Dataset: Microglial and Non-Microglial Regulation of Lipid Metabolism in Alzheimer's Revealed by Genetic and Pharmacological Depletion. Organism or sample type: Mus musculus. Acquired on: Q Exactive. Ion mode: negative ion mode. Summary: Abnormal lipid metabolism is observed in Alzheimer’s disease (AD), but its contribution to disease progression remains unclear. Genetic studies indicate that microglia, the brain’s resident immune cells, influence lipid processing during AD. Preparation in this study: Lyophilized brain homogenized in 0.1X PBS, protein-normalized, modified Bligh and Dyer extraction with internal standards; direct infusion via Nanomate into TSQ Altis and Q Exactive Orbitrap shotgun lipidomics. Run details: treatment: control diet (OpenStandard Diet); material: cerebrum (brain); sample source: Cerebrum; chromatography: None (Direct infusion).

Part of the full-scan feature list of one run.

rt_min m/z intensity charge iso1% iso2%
3.17 860.542 1.2e4 - - -
3.17 734.938 1.2e4 - - -
3.17 749.407 1.2e4 - - -
3.17 702.962 1.2e4 - - -
3.18 608.950 2.0e4 - - -
3.18 833.927 1.6e4 - - -
3.18 627.450 1.6e4 - - -
3.18 593.234 9.5e3 - - -
3.19 924.931 6.3e3 - - -
3.21 840.932 1.2e4 - - -
3.21 983.916 1.2e4 - - -
3.26 670.459 9.5e3 - - -
3.27 817.932 2.5e4 - - -
3.27 974.914 2.4e4 - - -
3.27 748.985 2.4e4 - - -
3.27 976.781 2.2e4 - - -
3.27 812.538 2.2e4 - - -
3.27 850.551 1.9e4 - - -
3.27 739.507 1.7e4 - - -
3.27 760.439 1.7e4 - - -
3.27 822.525 1.6e4 - - -
3.27 743.540 1.5e4 - - -
3.27 787.565 1.5e4 - - -
3.27 650.941 1.5e4 - - -
3.27 577.453 1.4e4 - - -
3.27 867.929 1.4e4 - - -
3.27 854.495 1.4e4 - - -
3.27 713.491 1.3e4 - - -
3.27 810.437 1.2e4 - - -
3.27 869.950 1.2e4 - - -
3.27 744.951 1.2e4 - - -
3.27 969.943 1.2e4 - - -
3.27 594.960 1.1e4 - - -
3.27 842.948 1.1e4 - - -
3.27 959.865 1.1e4 - - -
3.27 678.906 1.1e4 - - -
3.27 741.380 1.1e4 - - -
3.27 551.954 1.0e4 - - -
3.27 818.951 9.8e3 - - -
3.27 581.431 9.8e3 - - -
3.27 922.918 9.6e3 - - -
3.27 964.864 9.1e3 - - -
3.27 775.529 7.6e3 - - -
3.27 700.414 7.6e3 - - -
3.28 792.951 8.7e3 - - -
3.28 826.556 8.2e3 - - -
3.28 857.928 7.6e3 - - -
3.31 734.938 1.1e4 - - -
3.31 649.277 6.5e3 - - -
3.32 739.001 2.6e4 - - -
3.32 812.541 2.6e4 - - -
3.32 708.934 2.6e4 - - -
3.32 724.985 2.1e4 - - -
3.32 807.547 2.1e4 - - -
3.32 760.985 1.9e4 - - -
3.32 629.372 1.9e4 - - -
3.32 777.561 1.6e4 - - -
3.32 852.573 1.6e4 - - -
3.32 691.944 1.5e4 - - -
3.32 893.427 1.4e4 - - -
3.32 627.450 1.3e4 - - -
3.32 723.454 1.2e4 - - -
3.32 824.958 1.1e4 - - -
3.32 721.519 1.1e4 - - -
3.32 860.542 1.1e4 - - -
3.32 852.953 1.0e4 - - -
3.32 770.503 1.0e4 - - -
3.32 723.476 9.7e3 - - -
3.32 874.927 9.1e3 - - -
3.32 791.936 8.2e3 - - -
3.32 957.921 8.0e3 - - -
3.32 717.524 7.1e3 - - -
3.33 784.984 9.8e3 - - -
3.33 786.391 9.1e3 - - -
3.35 615.521 8.2e3 - - -
3.36 728.558 3.0e4 - - -
3.36 806.543 3.0e4 - - -
3.36 844.639 2.9e4 - - -
3.36 723.494 2.9e4 1 40 -
3.36 834.619 2.8e4 - - -
3.36 763.508 2.7e4 - - -
3.36 840.528 2.7e4 1 43 -
3.36 720.516 2.6e4 - - -
3.36 879.604 2.6e4 - - -
3.36 778.557 2.5e4 1 59 -
3.36 905.619 2.5e4 - - -
3.36 772.526 2.5e4 - - -
3.36 816.529 2.2e4 1 67 -
3.36 862.651 2.2e4 - - -
3.36 710.372 2.1e4 - - -
3.36 812.578 2.1e4 - - -
3.36 735.476 1.9e4 - - -
3.36 754.572 1.9e4 - - -
3.36 823.578 1.9e4 - - -
3.36 770.525 1.8e4 - - -
3.36 876.620 1.6e4 - - -
3.36 933.920 1.5e4 - - -
3.36 751.503 1.5e4 - - -
3.36 752.846 1.5e4 - - -
3.36 854.669 1.4e4 - - -
3.36 746.485 1.4e4 - - -
3.36 874.605 1.4e4 - - -
3.36 725.993 1.4e4 - - -
3.36 845.563 1.3e4 - - -
3.36 658.442 1.3e4 2 68 -
3.36 593.285 1.2e4 - - -
3.36 959.922 1.2e4 - - -
3.36 796.510 1.2e4 - - -
3.36 580.646 1.2e4 - - -
3.36 771.391 1.1e4 - - -
3.36 704.958 1.1e4 - - -
3.36 846.546 1.1e4 - - -
3.36 831.535 1.1e4 - - -
3.36 759.977 1.0e4 - - -
3.36 683.470 9.9e3 - - -
3.36 759.433 9.3e3 - - -
3.36 892.484 8.6e3 - - -
3.36 906.924 7.8e3 - - -
3.36 820.947 7.5e3 - - -
3.37 780.515 2.9e4 - - -
3.37 805.576 2.6e4 - - -
3.37 600.510 2.2e4 - - -
3.37 736.438 2.2e4 - - -
3.37 765.565 1.8e4 - - -
3.37 722.511 1.7e4 - - -
3.37 896.979 1.5e4 - - -
3.37 630.958 1.3e4 - - -
3.37 826.513 1.2e4 - - -
3.37 673.551 1.1e4 - - -
3.37 983.916 1.1e4 - - -
3.37 623.465 1.0e4 - - -
3.37 827.941 9.9e3 - - -
3.37 856.507 9.6e3 - - -
3.37 919.835 8.8e3 - - -
3.37 855.498 7.8e3 - - -
3.37 720.401 6.9e3 - - -
3.37 834.559 1.1e4 - - -
3.37 820.560 8.6e3 - - -
3.37 633.324 8.1e3 - - -
3.39 729.542 7.4e3 - - -
3.40 729.560 2.0e4 - - -
3.40 728.375 1.1e4 - - -
3.40 587.305 9.9e3 - - -
3.40 846.637 9.8e3 - - -
3.40 610.955 9.8e3 - - -
3.40 791.927 9.2e3 - - -
3.41 924.924 8.9e3 - - -
3.42 644.957 7.2e3 - - -
3.44 741.940 1.6e4 - - -
3.44 942.419 1.1e4 - - -
3.44 986.887 8.2e3 - - -
3.44 733.933 7.8e3 - - -
3.44 789.526 7.7e3 - - -
3.44 602.969 7.1e3 - - -
3.44 586.494 1.4e4 - - -
3.45 993.422 1.1e4 - - -
3.45 838.539 8.2e3 - - -
3.45 685.515 7.9e3 - - -
3.46 578.649 1.2e4 - - -
3.46 909.869 7.9e3 - - -
3.47 943.424 1.3e4 - - -
3.47 791.938 1.0e4 - - -
3.47 892.484 1.0e4 - - -
3.47 848.634 9.5e3 - - -
3.47 713.993 9.2e3 - - -
3.47 744.432 9.1e3 - - -
3.47 886.937 8.2e3 - - -
3.47 841.499 8.0e3 - - -
3.47 659.441 7.7e3 - - -
3.48 950.920 9.7e3 - - -
3.48 749.407 9.5e3 - - -
3.49 861.638 9.2e3 - - -
3.49 640.946 8.7e3 - - -
3.49 674.946 6.3e3 - - -
3.51 833.927 1.2e4 - - -
3.52 983.916 1.4e4 - - -
3.52 826.877 1.2e4 - - -
3.52 944.801 1.2e4 - - -
3.52 813.581 9.2e3 - - -
3.52 745.555 8.4e3 - - -
3.52 655.440 8.4e3 - - -
3.54 721.478 8.8e3 - - -
3.56 610.449 2.5e4 - - -
3.56 736.483 2.4e4 - - -
3.56 761.993 2.2e4 - - -
3.56 760.484 2.2e4 - - -
3.56 634.946 2.1e4 - - -
3.56 650.941 2.0e4 - - -
3.56 727.507 2.0e4 - - -
3.56 773.490 2.0e4 - - -
3.56 812.540 1.9e4 - - -
3.56 726.499 1.7e4 - - -
3.56 900.922 1.6e4 - - -
3.56 723.476 1.2e4 - - -
3.56 843.592 1.2e4 - - -
3.56 702.963 1.1e4 - - -
3.56 759.476 1.0e4 - - -
3.56 908.637 1.0e4 - - -
3.56 581.273 9.9e3 - - -
3.56 957.921 9.8e3 - - -
3.56 574.955 9.6e3 - - -
3.56 924.934 9.5e3 - - -
3.56 961.936 8.9e3 - - -
3.56 831.535 8.2e3 - - -
3.57 941.917 3.0e4 - - -
3.57 891.920 2.4e4 - - -
3.57 815.561 2.1e4 - - -
3.57 841.924 2.0e4 - - -
3.57 784.985 1.5e4 - - -
3.57 939.832 1.1e4 - - -
3.57 998.867 1.0e4 - - -
3.57 837.581 8.0e3 - - -
3.57 892.945 7.8e3 - - -
3.61 659.383 6.8e3 - - -
3.62 783.929 1.2e4 - - -
3.62 600.704 1.2e4 - - -
3.62 554.344 9.0e3 - - -
3.62 618.446 8.4e3 - - -
3.62 581.431 7.6e3 - - -
3.63 962.970 3.0e4 - - -
3.63 793.435 2.9e4 - - -
3.63 617.945 2.8e4 - - -
3.63 744.553 2.5e4 - - -
3.63 936.839 2.5e4 - - -
3.63 700.937 2.3e4 - - -
3.63 996.971 2.3e4 - - -
3.63 608.283 2.3e4 - - -
3.63 691.943 1.8e4 - - -
3.63 735.978 1.8e4 - - -
3.63 711.364 1.7e4 - - -
3.63 660.952 1.7e4 - - -
3.63 918.944 1.6e4 - - -
3.63 668.961 1.6e4 - - -
3.63 577.453 1.2e4 - - -
3.63 846.525 1.2e4 - - -
3.63 644.957 1.1e4 - - -
3.63 820.948 1.1e4 - - -
3.63 673.552 1.1e4 - - -
3.63 870.619 9.6e3 - - -
3.63 689.386 7.3e3 - - -
3.64 863.608 3.0e4 - - -
3.64 736.483 3.0e4 - - -
3.64 676.440 2.9e4 - - -
3.64 773.491 2.8e4 - - -
3.64 769.499 2.7e4 - - -
3.64 747.477 2.5e4 2 72 -
3.64 660.551 2.4e4 - - -
3.64 716.520 2.4e4 - - -
3.64 684.942 2.4e4 - - -
3.64 797.529 2.4e4 - - -
3.64 862.651 2.4e4 1 68 -
3.64 760.985 2.3e4 - - -
3.64 727.001 2.2e4 - - -
3.64 843.431 2.2e4 - - -
3.64 796.985 2.2e4 - - -
3.64 558.953 2.1e4 - - -
3.64 836.575 2.1e4 - - -
3.64 954.839 2.0e4 - - -
3.64 720.469 2.0e4 - - -
3.64 893.427 2.0e4 - - -
3.64 807.498 2.0e4 - - -
3.64 886.938 1.9e4 - - -
3.64 959.419 1.9e4 - - -
3.64 892.615 1.8e4 - - -
3.64 841.531 1.8e4 - - -
3.64 830.589 1.8e4 - - -
3.64 765.524 1.8e4 - - -
3.64 984.936 1.7e4 - - -
3.64 883.924 1.7e4 - - -
3.64 658.948 1.7e4 - - -
3.64 821.543 1.7e4 - - -
3.64 608.736 1.6e4 - - -
3.64 820.560 1.6e4 - - -
3.64 720.401 1.6e4 - - -
3.64 664.346 1.5e4 - - -
3.64 744.951 1.5e4 - - -
3.64 736.391 1.5e4 - - -
3.64 862.552 1.5e4 - - -
3.64 780.528 1.5e4 - - -
3.64 855.498 1.5e4 - - -
3.64 892.423 1.4e4 - - -
3.64 740.383 1.4e4 - - -
3.64 922.918 1.4e4 - - -
3.64 695.462 1.4e4 - - -
3.64 771.529 1.3e4 - - -
3.64 701.529 1.3e4 - - -
3.64 678.402 1.3e4 - - -
3.64 623.465 1.3e4 - - -
3.64 782.495 1.2e4 - - -
3.64 846.546 1.2e4 - - -
3.64 826.555 1.2e4 - - -
3.64 872.680 1.2e4 - - -
3.64 610.955 1.2e4 - - -
3.64 888.847 1.2e4 - - -
3.64 845.563 1.2e4 - - -
3.64 591.460 1.2e4 - - -
3.64 952.947 1.1e4 - - -
3.64 727.526 1.1e4 - - -
3.64 759.535 1.1e4 - - -
3.64 578.649 1.1e4 - - -
3.64 854.495 1.1e4 - - -
3.66 876.428 2.7e4 - - -
3.66 693.442 2.7e4 - - -
3.66 800.930 1.8e4 - - -
3.66 796.510 1.3e4 - - -
3.66 846.657 1.0e4 - - -
3.66 814.594 7.9e3 - - -
3.67 792.543 2.5e4 - - -
3.67 876.620 2.5e4 1 47 -
3.67 634.946 2.3e4 - - -
3.67 842.588 2.2e4 1 48 -
3.67 721.500 1.9e4 - - -
3.67 750.934 1.8e4 - - -
3.67 784.483 1.5e4 - - -
3.67 806.528 1.5e4 - - -
3.67 771.392 1.3e4 - - -
3.67 686.855 1.3e4 - - -
3.67 713.993 1.3e4 - - -
3.67 741.379 1.1e4 - - -
3.67 818.952 9.0e3 - - -
3.67 728.511 9.0e3 - - -
3.67 842.948 7.9e3 - - -
3.67 869.950 7.4e3 - - -
3.67 826.513 7.2e3 - - -
3.68 736.985 2.6e4 - - -
3.68 794.947 2.5e4 - - -
3.68 817.932 2.5e4 - - -
3.68 892.530 2.5e4 1 60 -
3.68 722.451 2.4e4 1 47 -
3.68 552.271 2.2e4 - - -
3.68 861.546 2.1e4 - - -
3.68 805.518 1.7e4 - - -
3.68 700.498 1.5e4 - - -
3.68 723.475 1.5e4 - - -
3.68 924.925 1.2e4 - - -
3.68 801.544 1.2e4 - - -
3.68 593.234 1.1e4 - - -
3.68 775.529 8.9e3 - - -
3.68 998.866 7.9e3 - - -
3.69 688.480 2.8e4 - - -
3.69 941.917 2.7e4 - - -
3.69 973.834 2.6e4 - - -
3.69 658.380 2.3e4 - - -
3.69 772.483 2.2e4 - - -
3.69 626.444 2.2e4 - - -
3.69 956.920 2.1e4 - - -
3.69 850.927 2.0e4 - - -
3.69 738.958 1.9e4 - - -
3.69 787.565 1.9e4 - - -
3.69 773.992 1.8e4 - - -
3.69 739.506 1.8e4 - - -
3.69 822.524 1.7e4 - - -
3.69 725.993 1.7e4 - - -
3.69 585.362 1.6e4 - - -
3.69 992.415 1.4e4 - - -
3.69 779.576 1.4e4 - - -
3.69 551.954 1.4e4 - - -
3.69 974.914 1.4e4 - - -
3.69 594.961 1.3e4 - - -
3.69 734.938 1.3e4 - - -
3.69 852.953 1.2e4 - - -
3.69 861.638 1.2e4 - - -
3.69 559.471 1.1e4 - - -
3.69 752.011 1.1e4 - - -
3.69 557.331 1.0e4 - - -
3.69 862.977 9.7e3 - - -
3.69 969.944 9.4e3 - - -
3.71 835.564 8.3e3 - - -
3.71 906.924 8.1e3 - - -
3.73 721.478 7.8e3 - - -
3.74 659.446 5.6e3 - - -
3.75 710.444 1.7e4 - - -
3.75 691.526 1.1e4 - - -
3.75 655.440 1.1e4 - - -
3.75 728.375 9.6e3 - - -
3.75 723.515 8.9e3 - - -
3.75 862.553 8.1e3 - - -
3.75 935.943 7.3e3 - - -
3.76 772.483 2.6e4 2 95 -
3.76 760.484 2.1e4 - - -
3.76 841.924 2.1e4 - - -
3.76 759.433 1.8e4 - - -
3.76 601.950 1.6e4 - - -
3.76 993.422 1.6e4 - - -
3.76 740.940 1.2e4 - - -
3.76 902.930 1.0e4 - - -
3.76 943.424 9.5e3 - - -
3.76 827.941 8.7e3 - - -
3.76 784.483 8.6e3 - - -
3.76 610.281 8.2e3 - - -
3.79 909.423 1.9e4 - - -
3.79 872.681 8.2e3 - - -
3.80 853.843 2.2e4 - - -
3.80 859.426 2.1e4 - - -
3.80 661.544 2.0e4 - - -
3.80 749.407 1.3e4 - - -
3.80 780.528 1.3e4 - - -
3.80 701.529 1.1e4 - - -
3.80 759.534 1.0e4 - - -
3.80 683.470 1.0e4 - - -
